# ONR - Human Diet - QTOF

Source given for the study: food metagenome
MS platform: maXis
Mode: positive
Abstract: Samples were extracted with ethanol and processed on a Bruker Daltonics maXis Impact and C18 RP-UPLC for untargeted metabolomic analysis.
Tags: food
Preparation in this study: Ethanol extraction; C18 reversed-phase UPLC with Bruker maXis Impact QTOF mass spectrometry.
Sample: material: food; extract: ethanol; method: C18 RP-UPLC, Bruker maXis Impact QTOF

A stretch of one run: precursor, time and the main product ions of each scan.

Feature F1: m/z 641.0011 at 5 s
```text
582.0176 <432>
602.0192 <1000>
603.0181 <166>
```

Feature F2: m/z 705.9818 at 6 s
```text
602.0260 <312>
603.0294 <88>
644.0141 <1000>
645.0070 <119>
646.0323 <55>
685.9904 <85>
705.9813 <455>
```

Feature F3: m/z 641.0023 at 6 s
```text
602.0176 <1000>
622.0448 <306>
```

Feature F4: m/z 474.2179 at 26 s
```text
86.0971 <422>
127.0361 <36>
132.1016 <1000>
133.1054 <85>
137.0443 <239>
142.0876 <45>
159.0274 <913>
160.0270 <71>
176.0658 <48>
184.0767 <58>
227.0784 <38>
246.0521 <42>
265.0588 <40>
275.1093 <37>
291.0696 <263>
292.0727 <125>
316.1383 <47>
```

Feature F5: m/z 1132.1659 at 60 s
```text
185.0418 <95>
349.0907 <115>
511.1410 <1000>
512.1441 <260>
513.1527 <44>
644.0082 <28>
```

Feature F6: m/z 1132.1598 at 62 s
```text
185.0445 <66>
349.0907 <142>
350.1000 <22>
511.1409 <1000>
512.1457 <174>
513.1474 <29>
643.9999 <27>
```

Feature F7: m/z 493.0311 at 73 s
```text
104.9912 <39>
130.0649 <308>
131.0665 <26>
142.9383 <1000>
144.9350 <24>
165.0162 <21>
241.0128 <51>
309.0497 <27>
493.0357 <109>
```

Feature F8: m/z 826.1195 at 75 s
```text
130.0659 <42>
131.0671 <15>
142.9405 <16>
146.0583 <20>
188.0709 <325>
189.0739 <39>
203.0527 <176>
205.0969 <150>
249.0670 <15>
391.0915 <15>
493.0332 <33>
539.9993 <19>
621.9440 <13>
622.0282 <1000>
623.0320 <117>
624.0351 <26>
644.0146 <100>
```

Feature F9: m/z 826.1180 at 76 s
```text
130.0651 <37>
146.0644 <12>
188.0695 <322>
189.0749 <20>
203.0508 <162>
205.0981 <151>
209.0800 <26>
227.0771 <11>
249.0639 <12>
334.9984 <12>
540.0040 <12>
622.0297 <1000>
623.0303 <164>
624.0335 <17>
644.0103 <88>
645.0123 <26>
```

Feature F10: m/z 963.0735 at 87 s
```text
130.0639 <294>
142.9380 <177>
185.0417 <61>
304.9930 <61>
330.9874 <66>
418.9236 <51>
493.0321 <1000>
494.0344 <234>
495.0349 <113>
511.1411 <57>
```

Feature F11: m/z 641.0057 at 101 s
```text
582.0041 <275>
602.0209 <1000>
```

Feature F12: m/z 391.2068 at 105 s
```text
96.0442 <66>
116.0718 <65>
128.0692 <60>
128.1081 <68>
140.1088 <58>
156.0632 <72>
164.1089 <60>
165.1075 <51>
194.1185 <50>
212.1285 <170>
230.1392 <1000>
231.1426 <184>
242.0994 <56>
307.1702 <231>
337.1679 <63>
355.1905 <260>
```

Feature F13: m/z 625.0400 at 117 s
```text
331.9549 <13>
393.9706 <25>
413.9757 <15>
415.9735 <15>
455.9877 <23>
475.9938 <27>
477.9896 <48>
540.0057 <115>
541.0089 <16>
558.0171 <38>
622.0287 <1000>
623.0316 <183>
```

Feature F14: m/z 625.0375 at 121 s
```text
331.9542 <12>
393.9708 <24>
413.9770 <15>
415.9720 <16>
455.9878 <20>
475.9929 <25>
477.9893 <43>
540.0060 <111>
541.0090 <18>
558.0164 <37>
622.0287 <1000>
623.0316 <172>
```

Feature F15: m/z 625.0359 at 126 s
```text
331.9547 <11>
351.9608 <10>
393.9708 <22>
413.9771 <15>
415.9722 <16>
455.9883 <24>
475.9946 <26>
477.9894 <45>
540.0057 <121>
541.0081 <16>
558.0173 <37>
622.0286 <1000>
623.0319 <170>
```

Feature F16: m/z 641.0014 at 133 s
```text
135.0009 <249>
602.0246 <1000>
622.0270 <224>
```

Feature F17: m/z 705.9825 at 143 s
```text
602.0226 <269>
603.0309 <52>
644.0115 <1000>
645.0160 <172>
685.9661 <42>
705.9847 <415>
```

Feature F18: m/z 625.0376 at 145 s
```text
331.9547 <14>
393.9712 <24>
413.9780 <14>
415.9715 <12>
455.9871 <20>
475.9948 <26>
477.9903 <42>
540.0057 <114>
541.0094 <14>
558.0162 <35>
622.0286 <1000>
623.0319 <173>
```

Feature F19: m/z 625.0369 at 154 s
```text
331.9536 <11>
393.9702 <22>
413.9777 <14>
415.9723 <14>
455.9892 <17>
475.9930 <23>
477.9896 <40>
540.0065 <111>
541.0084 <15>
558.0159 <35>
622.0286 <1000>
623.0316 <169>
```

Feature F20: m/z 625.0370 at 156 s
```text
331.9546 <13>
393.9706 <24>
413.9763 <17>
415.9722 <16>
455.9879 <20>
475.9935 <24>
477.9894 <41>
540.0063 <109>
541.0092 <14>
558.0168 <37>
622.0289 <1000>
623.0323 <182>
```

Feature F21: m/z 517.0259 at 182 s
```text
98.9747 <98>
130.0663 <97>
132.0815 <77>
158.9948 <111>
160.0761 <1000>
161.0799 <124>
176.0697 <220>
177.0545 <85>
185.0432 <62>
185.0719 <52>
201.0047 <50>
217.0101 <64>
219.0262 <127>
241.0582 <90>
243.0423 <115>
258.0472 <100>
259.0522 <50>
261.0589 <127>
276.0509 <58>
285.0535 <128>
295.0558 <55>
301.0498 <302>
314.9481 <77>
316.9824 <72>
319.0616 <393>
320.0679 <62>
332.9641 <59>
335.0400 <92>
354.9734 <84>
372.9860 <69>
421.0983 <110>
437.1036 <75>
517.0273 <96>
```

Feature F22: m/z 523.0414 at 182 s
```text
104.9919 <50>
130.0659 <81>
132.0810 <32>
142.9383 <1000>
144.9329 <58>
160.0756 <629>
160.9543 <29>
161.0781 <61>
207.0650 <31>
241.0120 <56>
523.0436 <111>
```

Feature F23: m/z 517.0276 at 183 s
```text
98.9732 <142>
132.0824 <78>
160.0751 <1000>
161.0453 <69>
161.0770 <68>
176.0725 <178>
177.0566 <61>
186.0746 <62>
219.0268 <142>
243.0444 <296>
244.0318 <55>
259.0478 <152>
261.0570 <141>
262.0547 <79>
275.0152 <59>
276.0553 <113>
285.0565 <212>
293.0248 <79>
294.0645 <92>
301.0505 <446>
302.0530 <84>
303.0632 <58>
316.9832 <65>
317.0293 <111>
319.0606 <440>
320.0564 <61>
332.9618 <74>
335.0365 <55>
337.0699 <125>
354.9823 <57>
372.9859 <184>
406.0793 <62>
421.1024 <273>
422.1068 <57>
437.1017 <55>
517.0248 <83>
```

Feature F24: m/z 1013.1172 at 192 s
```text
185.0410 <104>
230.0435 <29>
361.0753 <78>
392.0948 <1000>
393.1001 <180>
393.3024 <27>
394.0972 <54>
```

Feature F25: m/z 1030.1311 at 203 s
```text
185.0417 <118>
247.0560 <142>
409.1096 <1000>
409.1843 <120>
410.1140 <215>
644.0014 <55>
```

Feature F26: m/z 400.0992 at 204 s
```text
115.9591 <111>
148.0178 <39>
162.0376 <53>
168.0715 <37>
173.0721 <32>
175.0342 <53>
201.0475 <1000>
202.0526 <133>
203.0459 <33>
247.0540 <916>
248.0583 <105>
```

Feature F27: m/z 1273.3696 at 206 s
```text
132.9834 <75>
145.0481 <44>
177.0551 <1000>
178.0597 <79>
287.0547 <58>
303.0526 <51>
321.0948 <88>
339.1097 <121>
501.1581 <560>
502.1683 <155>
```

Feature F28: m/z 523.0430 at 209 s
```text
104.9924 <29>
117.0569 <19>
125.9366 <22>
128.0488 <16>
130.0655 <96>
141.9309 <122>
142.9383 <1000>
143.9356 <12>
144.9340 <48>
145.0521 <33>
160.0757 <167>
160.9483 <13>
161.0797 <22>
162.0381 <17>
165.0117 <14>
167.0305 <11>
185.0433 <33>
217.0349 <219>
218.0386 <37>
241.0103 <31>
250.0143 <65>
251.0173 <15>
270.9879 <23>
273.0043 <15>
281.0336 <11>
296.9911 <26>
302.0281 <12>
304.9900 <56>
317.0507 <12>
329.9724 <41>
330.9750 <15>
336.9612 <24>
373.0827 <24>
492.0244 <251>
493.0275 <72>
494.0239 <33>
```

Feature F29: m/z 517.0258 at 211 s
```text
98.9753 <201>
116.9855 <48>
117.0570 <62>
130.0652 <592>
131.0681 <68>
145.0528 <157>
158.9960 <144>
160.0756 <1000>
161.0784 <118>
170.9966 <44>
177.0071 <86>
185.0422 <74>
201.0076 <203>
213.0345 <51>
217.0138 <56>
219.0172 <192>
228.0334 <73>
231.0453 <40>
237.0278 <98>
245.0087 <44>
246.0430 <45>
263.0160 <54>
271.0383 <64>
275.0151 <42>
276.0551 <47>
280.9633 <50>
289.0483 <55>
298.9747 <85>
301.0501 <37>
314.9526 <38>
316.9846 <74>
324.9611 <41>
332.9603 <76>
342.9750 <50>
390.0856 <81>
421.1038 <104>
```

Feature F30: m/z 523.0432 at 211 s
```text
104.9924 <33>
117.0575 <13>
125.9352 <20>
129.0548 <12>
130.0652 <77>
141.9305 <136>
142.9383 <1000>
143.9339 <12>
144.9350 <44>
145.0524 <43>
160.0756 <166>
160.9491 <25>
161.0789 <31>
165.0152 <12>
185.0419 <41>
217.0352 <225>
218.0389 <28>
241.0110 <24>
250.0151 <62>
251.0177 <18>
270.9880 <16>
273.0008 <10>
296.9912 <37>
302.0300 <12>
303.0418 <11>
304.9902 <39>
329.9720 <53>
330.9789 <14>
336.9634 <23>
373.0772 <19>
492.0233 <224>
493.0264 <53>
494.0256 <32>
```

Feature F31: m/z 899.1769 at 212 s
```text
128.0486 <48>
130.0663 <128>
131.0658 <37>
145.0527 <65>
160.0757 <651>
161.0801 <76>
177.0488 <48>
185.0417 <53>
206.0496 <130>
228.0367 <40>
237.0693 <225>
259.0501 <44>
373.0905 <46>
389.0728 <50>
390.0841 <367>
391.0887 <155>
392.0898 <67>
421.1047 <1000>
422.1077 <260>
423.0997 <44>
492.0220 <40>
523.0389 <54>
549.1474 <56>
```

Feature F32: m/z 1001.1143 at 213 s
```text
117.0574 <64>
128.0491 <51>
130.0658 <69>
142.9384 <404>
145.0499 <130>
160.0756 <1000>
161.0795 <135>
237.0666 <46>
316.9824 <44>
492.0263 <675>
493.0292 <356>
494.0155 <118>
523.0446 <984>
524.0453 <218>
525.0368 <167>
```

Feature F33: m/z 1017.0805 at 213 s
```text
117.0578 <74>
128.0510 <42>
130.0646 <33>
142.9398 <71>
145.0511 <91>
160.0753 <1000>
161.0776 <169>
185.0415 <26>
329.9753 <21>
418.9236 <37>
492.0215 <118>
493.0248 <56>
523.0413 <99>
524.0462 <29>
```

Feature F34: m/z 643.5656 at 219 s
```text
169.1371 <187>
207.0663 <215>
292.1262 <192>
303.0551 <208>
340.9954 <464>
395.0305 <487>
487.0876 <1000>
540.0016 <183>
602.0225 <928>
622.0271 <916>
```

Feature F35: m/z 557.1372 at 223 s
```text
116.0502 <11>
144.0448 <12>
159.0674 <52>
160.0215 <562>
161.0248 <78>
162.0178 <24>
192.0475 <1000>
193.0505 <129>
194.0442 <48>
204.0437 <20>
```

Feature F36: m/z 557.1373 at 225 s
```text
116.0499 <20>
159.0678 <66>
160.0213 <699>
161.0249 <90>
162.0184 <30>
192.0475 <1000>
193.0505 <127>
194.0439 <39>
204.0448 <18>
```

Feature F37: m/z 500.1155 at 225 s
```text
116.0496 <15>
144.0442 <14>
159.0677 <68>
160.0214 <765>
161.0246 <97>
162.0179 <31>
192.0475 <1000>
193.0508 <129>
194.0439 <46>
```

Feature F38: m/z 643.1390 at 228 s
```text
116.0470 <14>
127.0383 <31>
145.0472 <11>
147.0415 <16>
159.0286 <20>
159.0677 <39>
160.0212 <449>
161.0254 <54>
162.0192 <22>
192.0477 <1000>
193.0498 <101>
194.0445 <37>
231.0510 <14>
602.0223 <34>
```

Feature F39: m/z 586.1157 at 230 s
```text
109.0282 <12>
116.0494 <15>
127.0387 <31>
144.0447 <11>
145.0494 <18>
159.0280 <27>
159.0676 <42>
160.0215 <531>
161.0248 <71>
162.0174 <23>
192.0475 <1000>
193.0506 <117>
194.0438 <39>
```

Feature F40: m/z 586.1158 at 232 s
```text
116.0491 <22>
127.0383 <15>
144.0431 <15>
145.0527 <14>
159.0261 <11>
159.0668 <62>
160.0213 <532>
161.0228 <57>
162.0168 <16>
192.0475 <1000>
193.0500 <105>
194.0443 <20>
195.0520 <10>
231.0475 <28>
475.9972 <15>
558.0245 <19>
```
